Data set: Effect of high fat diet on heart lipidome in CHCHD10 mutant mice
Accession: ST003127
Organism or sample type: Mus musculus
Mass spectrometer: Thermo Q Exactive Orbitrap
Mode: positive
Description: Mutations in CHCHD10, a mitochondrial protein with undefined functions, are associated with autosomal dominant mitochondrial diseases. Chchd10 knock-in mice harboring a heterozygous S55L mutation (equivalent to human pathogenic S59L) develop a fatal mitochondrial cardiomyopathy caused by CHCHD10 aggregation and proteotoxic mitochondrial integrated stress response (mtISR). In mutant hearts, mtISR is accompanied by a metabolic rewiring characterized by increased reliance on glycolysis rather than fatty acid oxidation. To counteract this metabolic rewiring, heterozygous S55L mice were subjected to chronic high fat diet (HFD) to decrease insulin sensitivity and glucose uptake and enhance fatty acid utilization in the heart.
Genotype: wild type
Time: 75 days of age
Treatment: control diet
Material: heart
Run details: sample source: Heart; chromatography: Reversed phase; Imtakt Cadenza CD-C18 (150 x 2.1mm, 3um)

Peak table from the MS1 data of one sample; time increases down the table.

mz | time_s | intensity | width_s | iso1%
768.5884 | 1002 | 1.2e6 | 9 | -
734.5102 | 1003 | 3.0e6 | 10 | 55
840.5728 | 1003 | 1.7e6 | 7 | -
646.5481 | 1003 | 8.2e5 | 11 | -
653.5495 | 1005 | 5.2e6 | 11 | 52
808.4819 | 1005 | 4.1e6 | 11 | -
865.6413 | 1005 | 2.6e6 | 11 | 75
913.5787 | 1006 | 3.4e6 | 11 | 56
802.4753 | 1006 | 1.7e6 | 11 | -
388.3413 | 1006 | 3.8e5 | 6 | -
764.4633 | 1007 | 3.9e6 | 11 | 54
531.4071 | 1007 | 1.4e6 | 14 | -
756.5514 | 1007 | 1.1e6 | 11 | -
1000.6969 | 1009 | 2.0e6 | 8 | 68
372.3183 | 1009 | 6.8e5 | 8 | -
748.5258 | 1010 | 4.7e6 | 13 | -
742.5747 | 1011 | 3.1e6 | 15 | 41
884.6162 | 1011 | 2.8e6 | 17 | 75
891.6567 | 1011 | 2.0e6 | 9 | 65
796.5234 | 1015 | 3.2e6 | 15 | -
736.5854 | 1015 | 2.1e6 | 7 | -
762.5272 | 1015 | 1.7e6 | 17 | -
740.5465 | 1018 | 1.4e6 | 7 | -
758.4366 | 1019 | 2.8e6 | 11 | -
722.5111 | 1019 | 2.4e6 | 8 | -
723.5154 | 1019 | 2.4e6 | 9 | -
551.5025 | 1021 | 4.8e6 | 13 | 48
758.4165 | 1021 | 1.9e6 | 10 | -
885.5466 | 1024 | 2.2e6 | 10 | -
339.2887 | 1024 | 1.2e6 | 11 | -
850.6529 | 1025 | 1.3e6 | 8 | -
700.2320 | 1026 | 1.8e6 | 10 | -
771.5140 | 1028 | 5.0e6 | 13 | 43
826.5588 | 1028 | 4.6e6 | 12 | 60
391.2834 | 1028 | 9.2e5 | 22 | -
822.5414 | 1029 | 3.4e6 | 12 | 40
848.6085 | 1029 | 1.5e6 | 15 | -
842.5683 | 1029 | 1.3e6 | 10 | -
909.5436 | 1029 | 1.1e6 | 7 | -
885.6211 | 1030 | 7.6e5 | 7 | -
743.5787 | 1030 | 6.5e5 | 6 | -
848.5397 | 1030 | 6.3e5 | 5 | -
727.5723 | 1031 | 1.3e6 | 10 | -
388.3417 | 1031 | 6.2e5 | 12 | -
531.4072 | 1032 | 1.7e6 | 15 | 38
910.6321 | 1032 | 1.3e6 | 6 | 48
799.5470 | 1032 | 1.2e6 | 7 | -
857.5850 | 1033 | 2.2e6 | 7 | -
690.5072 | 1033 | 1.9e6 | 13 | 54
599.5035 | 1034 | 3.6e6 | 10 | 50
804.5493 | 1034 | 2.6e6 | 13 | 65
724.5278 | 1034 | 2.3e6 | 13 | 37
778.5726 | 1034 | 1.3e6 | 6 | -
976.6980 | 1034 | 1.1e6 | 6 | -
778.4766 | 1034 | 8.6e5 | 6 | -
710.5121 | 1037 | 1.3e6 | 7 | -
820.5472 | 1038 | 2.9e6 | 12 | 49
846.5418 | 1039 | 3.9e6 | 15 | 51
690.5416 | 1040 | 1.8e6 | 13 | -
778.5356 | 1042 | 5.3e6 | 13 | 55
867.6548 | 1042 | 1.3e6 | 11 | -
736.5297 | 1042 | 5.4e5 | 12 | -
788.5162 | 1044 | 4.9e6 | 11 | 60
930.6043 | 1044 | 4.6e6 | 11 | 56
499.5203 | 1044 | 4.8e5 | 8 | -
784.5087 | 1045 | 4.5e6 | 11 | -
653.5496 | 1045 | 3.7e6 | 13 | 53
784.4874 | 1045 | 1.6e6 | 10 | -
744.5549 | 1045 | 1.4e6 | 7 | -
749.6146 | 1045 | 1.2e6 | 11 | -
850.5560 | 1046 | 4.9e6 | 11 | 58
784.6592 | 1046 | 4.6e6 | 13 | -
784.5233 | 1046 | 3.3e6 | 11 | -
788.5952 | 1046 | 2.9e6 | 13 | -
804.4947 | 1046 | 1.1e6 | 9 | -
784.6442 | 1047 | 3.2e6 | 11 | -
775.5924 | 1047 | 3.1e6 | 13 | 53
838.6130 | 1047 | 2.1e6 | 15 | -
716.5553 | 1048 | 3.8e6 | 16 | 38
856.5830 | 1048 | 3.0e6 | 13 | -
911.5619 | 1049 | 2.7e6 | 10 | 49
651.5333 | 1049 | 9.3e5 | 15 | -
780.5884 | 1051 | 9.1e5 | 10 | -
429.3724 | 1051 | 8.2e5 | 7 | -
577.5746 | 1051 | 7.5e5 | 5 | -
576.5708 | 1052 | 8.3e5 | 9 | -
918.6861 | 1052 | 8.1e5 | 9 | 93
757.6355 | 1053 | 1.3e6 | 13 | -
463.3313 | 1053 | 9.2e5 | 7 | -
706.5386 | 1053 | 5.8e5 | 10 | -
918.6061 | 1054 | 3.9e6 | 8 | 49
818.5669 | 1054 | 2.1e6 | 13 | 52
738.5050 | 1054 | 1.8e6 | 9 | 49
781.5914 | 1054 | 8.2e5 | 6 | -
774.5901 | 1055 | 5.3e6 | 12 | -
886.6296 | 1055 | 2.8e6 | 20 | 78
575.5037 | 1055 | 2.7e6 | 9 | 43
792.6654 | 1055 | 2.7e6 | 8 | 43
901.5788 | 1055 | 2.6e6 | 6 | 29
762.5429 | 1055 | 6.9e5 | 6 | -
641.5498 | 1056 | 2.8e6 | 9 | 53
827.5607 | 1056 | 7.2e5 | 3 | -
786.4809 | 1057 | 4.0e6 | 14 | 59
492.4772 | 1057 | 1.2e6 | 9 | 26
864.5722 | 1057 | 1.0e6 | 14 | 81
364.2605 | 1059 | 1.9e6 | 10 | -
536.5037 | 1059 | 1.2e6 | 9 | -
888.6364 | 1059 | 6.0e5 | 10 | -
849.6483 | 1060 | 3.8e6 | 11 | 71
385.2730 | 1060 | 3.4e6 | 14 | 30
749.4735 | 1060 | 2.4e6 | 10 | -
749.6200 | 1060 | 1.3e6 | 9 | -
749.4394 | 1060 | 1.3e6 | 8 | -
518.4928 | 1061 | 2.1e6 | 9 | 17
531.4070 | 1061 | 2.0e6 | 25 | -
601.5188 | 1061 | 2.0e6 | 11 | 53
848.6123 | 1061 | 1.6e6 | 16 | -
747.6009 | 1061 | 8.6e5 | 10 | -
800.5188 | 1061 | 6.7e5 | 8 | -
804.5517 | 1062 | 4.2e6 | 14 | 53
508.2817 | 1062 | 3.8e6 | 11 | 26
526.2926 | 1062 | 2.6e6 | 13 | 43
637.5168 | 1062 | 7.8e5 | 7 | -
372.3185 | 1063 | 1.1e6 | 6 | -
717.5591 | 1063 | 6.0e5 | 6 | -
633.5227 | 1064 | 3.4e6 | 9 | 45
860.5420 | 1064 | 1.7e6 | 13 | 52
390.2765 | 1064 | 9.4e5 | 5 | -
920.6002 | 1064 | 7.2e5 | 6 | -
368.3882 | 1064 | 6.9e5 | 10 | -
875.6600 | 1065 | 2.1e6 | 7 | -
532.4108 | 1065 | 1.0e6 | 11 | -
807.6366 | 1065 | 6.3e5 | 6 | -
812.4994 | 1067 | 2.6e6 | 7 | 50
954.6075 | 1068 | 2.7e6 | 8 | -
754.5385 | 1070 | 1.4e6 | 9 | -
735.5690 | 1071 | 5.4e6 | 7 | -
591.5329 | 1071 | 2.1e6 | 7 | -
592.5372 | 1071 | 1.6e6 | 6 | -
932.6225 | 1072 | 3.8e6 | 11 | 64
724.5277 | 1072 | 1.6e6 | 8 | -
655.5655 | 1074 | 3.6e6 | 9 | 49
814.6127 | 1076 | 2.1e6 | 11 | -
625.5196 | 1077 | 4.1e6 | 10 | -
889.5804 | 1078 | 5.3e6 | 11 | 60
788.5160 | 1078 | 3.1e6 | 9 | -
800.5562 | 1079 | 2.5e6 | 9 | -
746.5673 | 1080 | 1.2e6 | 10 | -
710.5591 | 1082 | 5.2e6 | 10 | -
551.6313 | 1082 | 3.8e6 | 8 | -
651.5336 | 1082 | 3.4e6 | 8 | -
778.5689 | 1082 | 2.3e6 | 6 | -
570.5473 | 1083 | 3.2e6 | 9 | 50
925.5962 | 1083 | 2.0e6 | 10 | -
780.5912 | 1084 | 4.5e6 | 10 | 46
733.5464 | 1084 | 2.3e6 | 7 | -
814.5314 | 1085 | 5.3e6 | 8 | 49
770.5599 | 1085 | 1.6e6 | 10 | -
765.5248 | 1085 | 1.1e6 | 10 | -
807.5715 | 1086 | 2.3e6 | 13 | -
372.3184 | 1086 | 8.4e5 | 7 | -
508.5816 | 1086 | 8.4e5 | 8 | -
806.6037 | 1087 | 5.3e6 | 9 | 51
746.5094 | 1087 | 5.2e6 | 9 | 47
886.6296 | 1087 | 1.8e6 | 9 | 54
531.4072 | 1087 | 1.1e6 | 9 | -
863.6336 | 1088 | 3.2e6 | 14 | -
627.5325 | 1088 | 9.2e5 | 13 | -
772.5243 | 1090 | 5.2e6 | 11 | 51
780.5536 | 1090 | 3.3e6 | 8 | -
583.5081 | 1090 | 2.5e6 | 7 | 30
484.2816 | 1090 | 6.4e5 | 8 | -
796.5804 | 1091 | 2.2e6 | 17 | -
502.2923 | 1091 | 6.3e5 | 6 | -
865.5771 | 1092 | 2.1e6 | 13 | -
799.6009 | 1093 | 3.8e6 | 8 | -
781.5552 | 1093 | 2.0e6 | 10 | -
882.6055 | 1093 | 1.9e6 | 10 | -
798.5411 | 1094 | 5.0e6 | 9 | -
605.5496 | 1094 | 2.2e6 | 13 | 41
609.5226 | 1094 | 2.1e6 | 9 | -
864.5723 | 1095 | 2.0e6 | 10 | -
753.5864 | 1095 | 1.8e6 | 7 | -
760.4710 | 1098 | 5.0e6 | 10 | -
780.5886 | 1098 | 3.7e6 | 7 | -
512.5305 | 1099 | 5.1e6 | 10 | -
530.5406 | 1100 | 3.2e6 | 7 | -
577.5172 | 1100 | 1.9e6 | 8 | -
848.5556 | 1101 | 2.6e6 | 8 | 34
734.6086 | 1101 | 1.5e6 | 6 | -
858.5949 | 1103 | 3.5e6 | 7 | -
900.5954 | 1105 | 2.0e6 | 6 | -
706.5744 | 1106 | 1.9e6 | 11 | -
780.5521 | 1106 | 1.7e6 | 7 | -
730.5382 | 1107 | 2.8e6 | 8 | -
840.6257 | 1109 | 3.9e6 | 10 | -
816.5388 | 1109 | 2.6e6 | 15 | -
706.5407 | 1109 | 1.7e6 | 6 | -
770.6052 | 1110 | 4.4e6 | 11 | -
779.5766 | 1110 | 2.1e6 | 9 | -
369.3515 | 1111 | 2.4e6 | 8 | -
879.6559 | 1111 | 2.3e6 | 13 | -
656.5232 | 1111 | 2.0e6 | 7 | -
632.5235 | 1111 | 2.0e6 | 5 | -
830.5087 | 1113 | 3.1e6 | 8 | 51
732.5565 | 1113 | 2.0e6 | 8 | -
383.3304 | 1113 | 6.7e5 | 20 | -
815.6225 | 1114 | 4.5e6 | 13 | -
771.6087 | 1114 | 2.6e6 | 15 | -
807.5726 | 1115 | 1.5e6 | 7 | -
579.5350 | 1117 | 5.2e6 | 8 | 25
756.5875 | 1117 | 1.5e6 | 6 | -
787.7220 | 1118 | 2.0e6 | 10 | -
838.5582 | 1118 | 1.4e6 | 13 | -
711.5677 | 1118 | 1.3e6 | 16 | -
738.5415 | 1119 | 3.2e6 | 9 | 42
769.5935 | 1121 | 1.3e6 | 9 | -
702.5428 | 1123 | 2.4e6 | 8 | -
609.5239 | 1124 | 1.4e6 | 7 | -
757.5537 | 1124 | 1.2e6 | 8 | -
866.5865 | 1124 | 1.1e6 | 20 | -
754.5569 | 1124 | 9.0e5 | 12 | -
382.4044 | 1124 | 7.9e5 | 5 | -
692.5213 | 1125 | 4.7e6 | 10 | 49
832.5827 | 1125 | 4.1e6 | 9 | -
798.5960 | 1125 | 3.3e6 | 12 | -
520.5089 | 1125 | 3.2e6 | 9 | 34
764.5587 | 1125 | 1.9e6 | 9 | 60
816.5745 | 1125 | 1.6e6 | 22 | -
826.5569 | 1125 | 1.2e6 | 5 | -
852.6286 | 1125 | 8.8e5 | 9 | -
782.5676 | 1126 | 5.3e6 | 12 | -
798.5373 | 1126 | 2.2e6 | 6 | 59
802.5722 | 1126 | 2.1e6 | 7 | -
856.5802 | 1126 | 1.6e6 | 5 | -
756.5501 | 1126 | 1.3e6 | 7 | -
844.6509 | 1126 | 1.3e6 | 6 | -
665.5128 | 1126 | 8.8e5 | 7 | -
532.4113 | 1126 | 7.5e5 | 14 | -
809.6498 | 1127 | 2.6e6 | 21 | -
884.6137 | 1127 | 2.0e6 | 5 | -
577.5191 | 1127 | 1.4e6 | 13 | 59
740.5212 | 1127 | 1.4e6 | 7 | -
391.2837 | 1127 | 6.1e5 | 16 | -
764.5947 | 1129 | 6.9e5 | 8 | -
888.6461 | 1130 | 3.1e6 | 10 | 62
846.6349 | 1130 | 1.8e6 | 9 | 75
779.5693 | 1130 | 1.2e6 | 9 | -
388.3413 | 1130 | 8.2e5 | 32 | -
806.5103 | 1131 | 3.2e6 | 8 | 49
855.6573 | 1131 | 2.3e6 | 11 | -
806.6038 | 1131 | 1.9e6 | 11 | -
631.5659 | 1131 | 9.7e5 | 7 | -
869.6700 | 1133 | 5.0e6 | 11 | 60
822.5971 | 1133 | 1.6e6 | 14 | -
784.6639 | 1133 | 1.3e6 | 11 | -
1048.8227 | 1134 | 1.6e6 | 13 | -
821.5858 | 1134 | 1.3e6 | 13 | -
792.5839 | 1135 | 2.2e6 | 29 | -
764.5597 | 1137 | 3.4e6 | 10 | 46
653.5489 | 1137 | 1.8e6 | 9 | -
732.5546 | 1139 | 4.9e6 | 10 | 61
874.5721 | 1139 | 2.7e6 | 10 | 49
633.5291 | 1139 | 4.7e5 | 12 | -
926.6077 | 1140 | 8.9e5 | 7 | -
669.3331 | 1141 | 1.2e6 | 8 | -
851.5719 | 1141 | 1.0e6 | 7 | -
728.5970 | 1141 | 8.0e5 | 5 | -
817.5526 | 1142 | 1.2e6 | 8 | -
550.6273 | 1142 | 1.0e6 | 8 | -
767.6034 | 1144 | 2.2e6 | 7 | -
647.5030 | 1144 | 1.4e6 | 7 | -
816.5851 | 1144 | 7.7e5 | 8 | -
846.5954 | 1145 | 2.4e6 | 5 | 51
814.5410 | 1145 | 2.2e6 | 7 | 45
766.5713 | 1145 | 2.1e6 | 8 | -
832.5845 | 1145 | 2.0e6 | 12 | 55
850.5707 | 1145 | 1.7e6 | 9 | -
803.6259 | 1145 | 6.2e5 | 6 | -
560.5006 | 1146 | 9.5e5 | 7 | -
708.5567 | 1147 | 2.9e6 | 10 | 71
764.6162 | 1147 | 2.7e6 | 8 | 32
772.5780 | 1147 | 2.5e6 | 8 | -
808.6209 | 1147 | 2.0e6 | 8 | 42
782.5087 | 1147 | 9.1e5 | 13 | 75
749.5317 | 1147 | 7.2e5 | 12 | -
797.6542 | 1148 | 3.0e6 | 8 | 38
829.6785 | 1148 | 1.8e6 | 8 | 56
845.6737 | 1148 | 1.2e6 | 8 | -
840.5738 | 1148 | 7.4e5 | 9 | -
604.5139 | 1148 | 4.2e5 | 9 | -
728.5583 | 1149 | 7.1e5 | 9 | -
526.2928 | 1150 | 2.0e6 | 9 | 32
842.5895 | 1150 | 1.0e6 | 14 | 63
502.4980 | 1150 | 7.8e5 | 9 | -
611.5388 | 1150 | 7.1e5 | 7 | -
877.6779 | 1152 | 4.6e6 | 9 | 50
385.2733 | 1152 | 2.4e6 | 10 | 27
777.6207 | 1152 | 2.2e6 | 10 | -
392.2915 | 1152 | 1.5e6 | 9 | -
777.4650 | 1152 | 1.3e6 | 7 | -
665.5491 | 1152 | 7.5e5 | 7 | -
522.5961 | 1152 | 7.5e5 | 6 | -
582.5085 | 1153 | 4.2e6 | 9 | 37
508.2817 | 1153 | 2.2e6 | 8 | -
755.5667 | 1153 | 2.1e6 | 8 | -
641.5156 | 1153 | 1.1e6 | 10 | -
828.5497 | 1153 | 9.4e5 | 13 | -
547.4717 | 1153 | 9.1e5 | 8 | -
1004.7936 | 1154 | 2.1e6 | 10 | 83
714.5409 | 1154 | 1.5e6 | 10 | -
785.5844 | 1154 | 9.7e5 | 25 | -
868.6017 | 1154 | 9.1e5 | 12 | -
814.5097 | 1155 | 4.4e6 | 12 | 49
774.5431 | 1155 | 2.2e6 | 14 | -
848.6511 | 1155 | 9.0e5 | 13 | 83
742.5735 | 1155 | 8.9e5 | 16 | -
667.5286 | 1155 | 8.3e5 | 9 | -
768.5837 | 1156 | 1.8e6 | 12 | -
663.4974 | 1156 | 5.0e5 | 7 | -
383.3307 | 1156 | 3.1e5 | 12 | -
586.5215 | 1159 | 1.6e6 | 8 | -
876.5878 | 1159 | 1.6e6 | 8 | -
372.3186 | 1159 | 1.2e6 | 12 | -
391.2835 | 1159 | 8.4e5 | 21 | -
689.5098 | 1159 | 6.5e5 | 5 | -
791.5377 | 1159 | 5.5e5 | 7 | -
573.4877 | 1160 | 1.1e6 | 17 | -
884.6133 | 1160 | 9.1e5 | 5 | -
337.2731 | 1161 | 4.5e6 | 20 | 26
1161.7310 | 1161 | 1.9e6 | 9 | 73
311.2576 | 1161 | 3.0e5 | 18 | -
531.4072 | 1162 | 2.6e6 | 40 | 36
1178.7627 | 1162 | 2.2e6 | 10 | 71
690.5771 | 1162 | 1.7e6 | 12 | -
632.5238 | 1162 | 1.3e6 | 13 | 30
812.6937 | 1162 | 1.3e6 | 10 | -
574.4913 | 1162 | 7.0e5 | 9 | -
339.2889 | 1162 | 3.7e5 | 22 | -
804.6252 | 1163 | 4.4e6 | 12 | 53
881.6758 | 1163 | 2.1e6 | 10 | 58
795.6705 | 1163 | 1.3e6 | 6 | -
895.6898 | 1164 | 4.6e6 | 10 | 55
764.5591 | 1164 | 3.6e6 | 6 | 53
812.5362 | 1164 | 1.2e6 | 6 | -
591.4981 | 1164 | 7.2e5 | 14 | -
793.6320 | 1165 | 2.3e6 | 18 | -
846.6353 | 1165 | 1.5e6 | 8 | 48
756.5830 | 1165 | 1.4e6 | 10 | -
809.6249 | 1165 | 6.1e5 | 9 | -
867.6518 | 1167 | 1.5e6 | 9 | -
629.5495 | 1167 | 1.3e6 | 8 | 47
832.5221 | 1168 | 4.6e6 | 13 | 52
524.5764 | 1168 | 3.4e6 | 9 | 28
818.5566 | 1168 | 3.2e6 | 15 | 20
758.6042 | 1168 | 1.4e6 | 8 | -
682.5394 | 1168 | 9.5e5 | 9 | -
743.6129 | 1168 | 8.8e5 | 8 | -
858.5991 | 1168 | 8.1e5 | 6 | -
876.6441 | 1169 | 2.6e6 | 8 | 65
534.5247 | 1169 | 1.4e6 | 8 | 34
708.5564 | 1170 | 2.8e6 | 14 | 47
338.3412 | 1170 | 4.8e5 | 20 | -
676.5257 | 1171 | 3.2e6 | 9 | 48
732.5519 | 1171 | 2.1e6 | 12 | 38
639.4962 | 1171 | 1.9e6 | 7 | -
716.5950 | 1171 | 1.8e6 | 10 | 45
655.4688 | 1171 | 1.7e6 | 6 | 33
804.5474 | 1171 | 7.9e5 | 5 | -
392.2903 | 1171 | 6.4e5 | 8 | -
708.5116 | 1172 | 4.2e6 | 7 | 55
738.5830 | 1172 | 1.9e6 | 10 | 71
685.4366 | 1172 | 1.5e6 | 8 | -
848.2715 | 1172 | 9.7e5 | 7 | -
791.5819 | 1172 | 9.6e5 | 12 | -
484.2819 | 1172 | 8.0e5 | 6 | -
747.6354 | 1172 | 7.2e5 | 5 | -
918.6841 | 1173 | 3.7e6 | 9 | 67
748.5608 | 1173 | 2.6e6 | 10 | 40
960.7682 | 1173 | 2.5e6 | 9 | 55
722.5298 | 1173 | 1.8e6 | 6 | -
707.4884 | 1173 | 1.7e6 | 7 | -
607.3904 | 1173 | 1.3e6 | 10 | -
502.2920 | 1173 | 8.9e5 | 6 | -
611.5407 | 1175 | 2.4e6 | 7 | 42
1186.7646 | 1175 | 1.3e6 | 7 | -
800.5538 | 1176 | 3.2e6 | 12 | 59
800.1039 | 1177 | 1.1e6 | 10 | -
473.3980 | 1178 | 3.3e6 | 13 | 35
710.5691 | 1179 | 2.4e6 | 10 | 47
490.4252 | 1179 | 2.2e6 | 15 | 50
799.6039 | 1180 | 1.9e6 | 5 | -
826.5718 | 1182 | 4.8e6 | 21 | 66
742.6117 | 1182 | 4.6e6 | 13 | 48
848.6498 | 1182 | 1.3e6 | 8 | -
773.5863 | 1182 | 9.5e5 | 16 | -
844.6055 | 1183 | 2.7e6 | 14 | 70
788.7561 | 1183 | 2.3e6 | 12 | -
846.6657 | 1184 | 1.1e6 | 15 | -
775.6039 | 1184 | 9.3e5 | 29 | -
